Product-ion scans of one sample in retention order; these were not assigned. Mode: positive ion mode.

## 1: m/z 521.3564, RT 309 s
**Major (over 25%)** 504.339 503.340 483.306 472.312 471.310
**Minor (up to 25%)** 519.329 505.334 502.324 501.319 489.322 487.306 473.311 453.299 425.267 407.297 379.264 319.186 257.227 227.092 201.162 195.069 161.132 149.023 147.115 135.118 123.115 123.048 109.101

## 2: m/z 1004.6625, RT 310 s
**Major (over 25%)** 544.333 543.329 512.308 511.303 468.319 467.315
**Minor (up to 25%)** 1001.619 1000.619 545.333 541.302 516.303 515.300 514.315 513.311 486.317 485.320 484.312 483.309 482.299 481.289 469.320 226.041

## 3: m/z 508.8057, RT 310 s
**Major (over 25%)** 467.314
**Minor (up to 25%)** 468.316 235.054

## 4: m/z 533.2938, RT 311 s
**Major (over 25%)** 531.328 531.269 510.754 494.289 490.789 490.754 488.293 481.256 473.313 373.180 356.169 345.179 334.175 331.002 328.685 326.690 326.183 319.143 312.663 269.998 248.136 243.152 241.027 236.051 194.061 188.061 162.025 138.035

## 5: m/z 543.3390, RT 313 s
**Major (over 25%)** 543.331
**Minor (up to 25%)** 541.314 512.306 511.301 499.337 497.320 468.315 467.311 235.057

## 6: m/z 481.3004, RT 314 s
**Major (over 25%)** 479.271 439.282
**Minor (up to 25%)** 479.342 461.272 460.239 459.287 457.296 456.251 446.261 444.281 443.244 440.284 431.241 425.248 422.274 402.855 381.273 371.157 346.651 345.918 312.107 298.156 264.140 259.146 258.084 217.118 187.076 161.090

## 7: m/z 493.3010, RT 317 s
**Major (over 25%)** 493.294
**Minor (up to 25%)** 491.280 490.323 474.314 473.308 472.310 461.247 456.313 455.308 454.304 453.261 451.282 450.267 447.275 426.309 426.274 408.250 398.275 397.981 382.292 349.994 328.956 321.219 318.120 258.227 217.048 163.153 135.119

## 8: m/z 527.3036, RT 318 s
**Major (over 25%)** 525.288 249.038
**Minor (up to 25%)** 518.261 507.776 506.279 500.260 485.322 484.315 483.299 482.331 471.264 470.137 460.738 447.249 435.733 409.655 392.678 350.181 327.155 290.169 251.170 249.124 240.150 221.995 190.995 189.089 185.016 107.088

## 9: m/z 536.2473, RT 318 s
**Major (over 25%)** 493.293
**Minor (up to 25%)** 534.327 517.246 507.247 500.300 495.297 494.298 488.254 481.071 478.272 473.739 471.178 455.248 449.238 447.253 415.305 329.230 323.220 298.118 271.251 263.125 249.033 227.038 218.056 217.048 215.183 157.098 135.114

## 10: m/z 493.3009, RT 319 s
**Major (over 25%)** 453.260 217.048
**Minor (up to 25%)** 491.281 490.320 473.308 472.317 471.276 455.301 455.273 454.303 454.261 436.299 427.267 426.269 413.270 401.303 398.265 356.267 329.671 319.193 288.924 260.276 257.228 218.050 168.040 162.140 149.030 137.134

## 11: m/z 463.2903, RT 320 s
**Major (over 25%)** 426.267 425.268 423.283 275.235
**Minor (up to 25%)** 461.275 454.260 443.371 443.279 441.117 423.793 422.269 421.325 421.277 408.266 403.287 397.269 395.270 342.193 332.931 267.137 257.229 227.182 187.038 155.072 154.060 153.053 135.119 108.062

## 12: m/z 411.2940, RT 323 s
**Major (over 25%)** 411.290 257.226 151.076
**Minor (up to 25%)** 409.273 393.271 373.169 362.178 360.196 342.172 339.171 329.090 322.087 284.246 275.236 268.105 263.174 258.228 249.147 244.112 241.126 229.122 203.176 201.160 201.096 159.119 150.141 149.134 137.058

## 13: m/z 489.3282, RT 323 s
**Major (over 25%)** 487.270 486.327 471.315 469.259 454.301 453.306 425.267 411.288 379.260 257.226 217.051 203.179 185.092 173.128 147.116
**Minor (up to 25%)** 489.325 473.293 466.276 443.267 389.260 350.040 313.202 283.164 219.182 211.029 137.130 137.076 121.064

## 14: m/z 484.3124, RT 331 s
**Major (over 25%)** 482.294 481.293 469.295 441.302 407.218 395.253 257.224 209.081 199.062 161.130
**Minor (up to 25%)** 453.306 453.221 451.291 447.242 442.302 439.281 413.258 408.218 361.208 314.255 271.242 203.173 191.072 187.151 179.146 177.166 163.147 155.063

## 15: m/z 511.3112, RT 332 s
**Major (over 25%)** 509.354 509.277 491.752 467.315 385.966 383.972 381.968 201.995 166.015
**Minor (up to 25%)** 502.290 500.759 477.754 475.302 472.254 461.253 457.286 449.285 449.255 396.144 357.968 354.001 351.998 292.928 211.040 204.000 189.088 189.055 128.069

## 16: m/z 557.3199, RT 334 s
**Major (over 25%)** 555.331
**Minor (up to 25%)** 548.284 541.314 539.288 537.312 537.008 535.232 532.011 529.281 519.258 517.212 515.294 513.321 512.771 512.346 512.310 511.341 511.303 508.729 496.320 495.303 465.252 415.212 385.228 356.176 281.064 223.060 211.147

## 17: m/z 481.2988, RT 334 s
**Major (over 25%)** 479.283 460.683 456.332 439.302 438.293 429.251 425.261 396.283 387.309 366.870 360.293 356.932 350.006 345.248 333.215 330.264 330.228 321.144 295.126 290.213 253.019 227.038 209.085 196.126 189.132 163.048 160.053 148.070

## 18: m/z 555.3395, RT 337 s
**Major (over 25%)** 512.343 511.339
**Minor (up to 25%)** 513.347 279.084

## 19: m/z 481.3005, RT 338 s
**Major (over 25%)** 479.268 478.274 467.294 443.314 443.222 425.212 407.985 400.223 398.187 383.297 351.008 342.256 340.164 337.153 305.222 292.949 283.173 279.245 257.097 228.152 215.105 201.155 180.052 177.124 149.132 149.101 124.056 123.078

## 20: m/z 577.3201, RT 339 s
**Major (over 25%)** 540.323 539.331 370.700 263.087
**Minor (up to 25%)** 575.311 574.314 560.820 523.288 453.224 394.162 371.702 370.194 362.203 347.693 300.170 265.198 261.122 258.106 245.041 242.094 240.071 235.103 229.021 199.033 187.019 183.021 161.034 110.954

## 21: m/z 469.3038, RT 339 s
**Major (over 25%)** 467.278 454.269 453.298 453.261 433.691 427.285 423.246 312.177 291.214 265.124 259.244 258.244 257.227 255.154 255.116 238.072 217.188 214.174 203.185 201.158 192.066 177.082 176.070 161.137 149.135 149.060 145.065 119.083

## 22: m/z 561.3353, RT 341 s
**Major (over 25%)** 559.345 558.346 512.304
**Minor (up to 25%)** 557.345 543.832 530.318 530.232 529.347 522.819 515.344 514.338 513.307 512.352 473.305 468.316 400.187 382.148 378.203 369.179 314.066 294.145 271.071 258.228 249.075 236.060 204.107 191.179 81.912

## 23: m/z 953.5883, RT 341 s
**Major (over 25%)** 421.232
**Minor (up to 25%)** 558.350 557.345 511.307 481.290 423.236 422.236 321.145

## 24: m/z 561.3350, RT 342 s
**Major (over 25%)** 559.345 558.346 512.308
**Minor (up to 25%)** 559.244 558.442 558.287 557.568 557.342 526.283 525.270 515.387 514.352 513.356 513.304 511.297 508.839 507.811 468.316 467.305 460.285 401.227 383.265 378.678 368.663 235.058 228.068 200.123 145.096

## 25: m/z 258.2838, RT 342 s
**Major (over 25%)** 258.280
**Minor (up to 25%)** 256.301 240.264 237.223 231.038 208.101 194.168 180.958 162.951 159.113 157.023 147.119 140.829 135.139 103.072 97.046 74.986

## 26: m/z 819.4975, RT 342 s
**Major (over 25%)** 421.232
**Minor (up to 25%)** 423.244 422.236 370.215 361.204 321.145 232.058 146.981

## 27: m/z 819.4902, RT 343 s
**Major (over 25%)** 421.233
**Minor (up to 25%)** 423.233 422.235 421.290 321.144 226.951 146.981

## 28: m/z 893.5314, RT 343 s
**Major (over 25%)** 421.232
**Minor (up to 25%)** 893.542 618.324 558.346 557.342 496.297 452.288 451.280 449.272 447.249 423.241 422.237 413.279 322.141 321.143 205.888 167.037 153.059

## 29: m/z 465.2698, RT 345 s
**Major (over 25%)** 463.279 462.332 450.302 445.290 439.225 422.274 421.269 417.145 384.170 317.159 314.262 307.242 305.156 295.136 251.010 248.145 208.102 203.178 190.168 176.072 175.146 175.112 174.052 156.075 133.097 123.137 109.100 107.089

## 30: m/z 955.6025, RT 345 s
**Major (over 25%)** 557.345 515.302 422.237 421.235
**Minor (up to 25%)** 559.346 558.347 516.301 512.306 512.259 511.331 511.286 510.288 509.288 497.315 484.311 483.309 481.296 469.331 458.247 452.280 451.287 421.301 407.261 407.217 326.189 321.143 227.173 223.060

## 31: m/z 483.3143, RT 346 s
**Major (over 25%)** 483.309 481.288
**Minor (up to 25%)** 469.257 465.267 462.737 444.318 442.302 442.235 419.222 418.460 407.086 341.216 329.231 311.240 279.086 261.083 233.125 229.975 207.001 205.056 195.942 166.971 135.121 134.941 129.864 122.073 121.996 92.058

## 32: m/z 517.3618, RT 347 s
**Major (over 25%)** 515.297 453.300 451.281
**Minor (up to 25%)** 511.257 503.244 498.326 473.307 472.309 471.310 464.814 457.238 455.271 454.298 443.272 426.731 425.264 417.169 404.218 302.260 241.108 224.064 197.040 195.060 191.183 161.135 159.113 149.024 143.085

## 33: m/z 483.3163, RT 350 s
**Major (over 25%)** 483.310
**Minor (up to 25%)** 481.294 481.266 477.289 477.241 469.254 468.257 458.200 456.302 452.259 441.288 407.225 403.342 337.109 325.122 316.123 290.128 275.238 255.217 235.060 209.223 209.116 193.016 191.102 189.058 174.036 151.073 102.046

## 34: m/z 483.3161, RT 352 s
**Major (over 25%)** 481.290 481.253 480.276 469.289 441.260 407.213
**Minor (up to 25%)** 469.272 465.247 464.749 451.284 443.154 439.274 427.249 423.256 407.694 405.206 387.257 379.018 377.245 361.911 274.100 221.142 217.006 206.994 203.185 199.125 193.022 161.135

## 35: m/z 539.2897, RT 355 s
**Major (over 25%)** 537.306 517.279 515.244 510.267 505.237 504.727 495.295 489.296 461.219 437.243 437.139 387.231 345.660 333.139 328.127 309.329 293.157 275.234 264.039 263.037 257.232 232.020 230.074 207.037 205.133 190.083 161.131 119.081

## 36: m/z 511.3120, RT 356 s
**Major (over 25%)** 511.305 509.288
**Minor (up to 25%)** 508.335 487.789 472.292 471.275 468.316 467.312 466.303 465.298 462.297 449.784 444.286 443.288 319.158 251.064 242.872 233.012 170.092 148.999

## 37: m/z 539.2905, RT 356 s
**Major (over 25%)** 536.327 520.284 519.767 519.209 518.323 511.281 509.765 506.328 496.231 495.305 490.256 479.750 462.261 391.189 267.076 265.055 264.043 263.036 241.123 231.084 231.043 219.012 218.000 216.037 201.164 199.048 198.029 74.027

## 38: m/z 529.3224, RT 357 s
**Major (over 25%)** 527.299 527.222 517.759 517.523 500.421 495.301 486.289 478.234 471.313 462.261 449.268 433.281 432.731 424.933 376.679 371.160 328.242 320.232 305.142 299.123 294.126 289.156 274.230 269.116 256.919 250.976 207.028 205.127

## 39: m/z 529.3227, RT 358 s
**Major (over 25%)** 527.308 527.235 487.313 467.319 423.256 207.028
**Minor (up to 25%)** 526.307 518.283 510.290 498.912 498.303 471.234 434.276 419.241 402.081 389.011 388.826 323.141 308.017 276.230 249.071 203.178 191.179 181.085 173.131 153.081 147.013 140.141

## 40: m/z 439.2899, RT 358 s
**Major (over 25%)** 437.235 437.184 433.206 399.192 381.273 371.150 332.183 327.232 303.257 294.166 228.110 217.123 205.115 205.049 201.166 189.085 185.135 181.047 175.148 175.075 167.040 164.107 161.130 151.076 149.096 121.114 113.095 109.140

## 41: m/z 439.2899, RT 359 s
**Major (over 25%)** 436.257 429.977 424.305 423.295 419.155 397.060 367.270 353.428 351.213 336.828 334.196 315.092 301.140 293.180 271.212 240.079 229.202 203.178 181.050 177.029 163.109 163.033 160.121 159.128 148.879 139.003 136.048 82.038

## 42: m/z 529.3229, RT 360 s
**Major (over 25%)** 527.324 515.329 507.950 495.818 489.312 487.306 467.427 465.248 447.220 423.248 388.187 379.216 319.239 286.067 207.027 201.159 119.083 111.122 88.970
**Minor (up to 25%)** 467.259 393.672 385.154 325.158 310.944 284.162 259.249 205.027 150.060

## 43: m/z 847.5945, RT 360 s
**Major (over 25%)** 453.297 440.285 439.280 436.288 435.286 434.277
**Minor (up to 25%)** 831.536 648.948 647.424 640.431 638.929 532.286 524.272 473.254 455.242 454.302 451.266 437.299 434.753 417.283 399.292 311.105 258.231 245.222 226.942 221.050 170.034 137.064

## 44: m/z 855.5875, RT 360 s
**Major (over 25%)** 440.285 439.282
**Minor (up to 25%)** 853.579 441.288

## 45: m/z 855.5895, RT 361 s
**Major (over 25%)** 440.286 439.283
**Minor (up to 25%)** 457.292 441.290

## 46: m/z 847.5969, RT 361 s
**Major (over 25%)** 439.282 436.292 435.285
**Minor (up to 25%)** 845.075 829.517 826.545 718.430 658.933 649.426 647.926 642.545 474.263 473.255 457.291 454.298 453.296 451.243 440.283 437.297 434.279 414.320 413.292 395.293 233.182 226.954 226.131 177.090 123.124

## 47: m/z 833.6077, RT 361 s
**Major (over 25%)** 418.303 417.302 399.290 381.281
**Minor (up to 25%)** 768.053 601.789 441.184 426.234 421.227 420.170 419.313 414.766 401.289 400.291 382.278 363.267 311.191 301.184 297.180 289.176 285.178 271.241 259.236 231.133 203.176 201.164 189.165 142.058

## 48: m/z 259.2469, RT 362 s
**Major (over 25%)** 259.244 257.222 257.136 257.097 249.913 239.109 238.125 231.213 219.099 187.155 180.943 171.030 163.146 159.068 145.098 136.085 131.089 111.116 107.087 97.101 96.086 95.092

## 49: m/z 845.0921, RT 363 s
**Major (over 25%)** 435.287
**Minor (up to 25%)** 647.417 591.316 455.238 454.296 453.300 451.251 439.283 436.289 434.275 417.301 399.285 395.306 288.919

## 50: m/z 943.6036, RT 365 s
**Major (over 25%)** 527.299 440.287 439.279
**Minor (up to 25%)** 941.519 940.511 905.559 739.953 661.864 633.311 544.125 532.369 529.291 528.418 528.301 525.275 511.311 510.276 504.784 500.238 499.322 467.310 463.074 335.168 329.111 281.111 222.191 163.150 149.130

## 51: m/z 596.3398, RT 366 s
**Major (over 25%)** 596.333 363.188
**Minor (up to 25%)** 574.843 555.334 536.256 533.290 513.221 502.232 484.251 483.244 476.281 465.299 409.271 401.204 391.224 383.195 379.197 364.186 326.185 277.097 263.134 218.113 209.047 202.008 181.994 143.998 133.106 109.102

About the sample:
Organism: Cyanobacteria
MS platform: maXis
Preparation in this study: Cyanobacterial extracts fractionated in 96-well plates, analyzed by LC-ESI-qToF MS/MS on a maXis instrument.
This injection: method: LC-ESI-qToF MS/MS, maXis
Data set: Cyanobacteria
Repository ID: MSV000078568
